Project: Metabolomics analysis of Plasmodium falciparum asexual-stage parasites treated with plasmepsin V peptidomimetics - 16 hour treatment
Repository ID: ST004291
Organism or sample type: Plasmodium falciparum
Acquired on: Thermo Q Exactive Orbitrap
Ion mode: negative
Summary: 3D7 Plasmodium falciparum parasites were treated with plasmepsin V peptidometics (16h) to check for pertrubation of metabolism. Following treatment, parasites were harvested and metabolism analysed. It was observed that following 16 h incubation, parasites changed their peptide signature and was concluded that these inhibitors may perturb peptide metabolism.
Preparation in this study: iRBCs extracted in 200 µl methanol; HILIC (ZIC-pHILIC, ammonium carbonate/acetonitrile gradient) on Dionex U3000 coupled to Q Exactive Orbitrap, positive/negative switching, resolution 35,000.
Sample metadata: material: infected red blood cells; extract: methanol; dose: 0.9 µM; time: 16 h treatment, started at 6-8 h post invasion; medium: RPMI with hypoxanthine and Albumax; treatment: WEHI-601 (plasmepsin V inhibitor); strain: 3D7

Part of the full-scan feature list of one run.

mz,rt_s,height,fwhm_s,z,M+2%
391.092,766,5.0e4,16,-,-
435.119,766,4.6e4,18,-,-
383.122,767,2.4e5,12,1,-
405.105,767,1.9e5,13,1,-
467.079,767,7.7e4,14,-,-
404.094,767,7.1e4,11,-,-
533.050,767,6.4e4,14,1,-
858.572,767,5.7e4,13,1,-
263.013,767,5.2e4,16,-,-
363.979,767,5.1e4,18,-,-
413.977,768,1.9e5,21,1,-
241.031,768,1.2e5,28,-,-
348.006,769,2.3e5,21,1,-
382.112,769,7.2e4,13,-,-
617.357,769,5.7e4,20,-,-
119.050,769,5.5e4,95,-,-
447.953,769,5.3e4,20,-,-
301.996,770,8.1e4,19,-,-
341.989,770,7.9e4,19,-,-
323.987,770,7.6e4,22,-,-
258.015,770,7.1e4,20,-,-
218.023,771,7.5e4,17,-,-
429.951,772,5.2e4,20,-,-
232.983,774,1.7e5,14,-,-
663.339,774,8.1e4,15,1,-
129.019,774,5.7e4,36,-,-
212.057,774,5.5e4,34,-,-
179.087,774,4.5e4,11,-,-
630.381,776,4.3e4,14,-,-
272.976,777,9.0e4,14,-,-
338.948,777,6.6e4,12,-,-
364.119,778,8.9e4,19,-,-
394.851,778,5.7e4,25,-,-
629.378,779,1.1e5,27,-,-
87.009,780,1.5e5,24,-,-
236.078,780,1.5e5,16,1,-
222.915,781,2.5e5,88,-,-
199.023,781,4.5e4,23,-,-
418.035,782,6.6e4,14,-,-
176.057,782,5.8e4,18,-,-
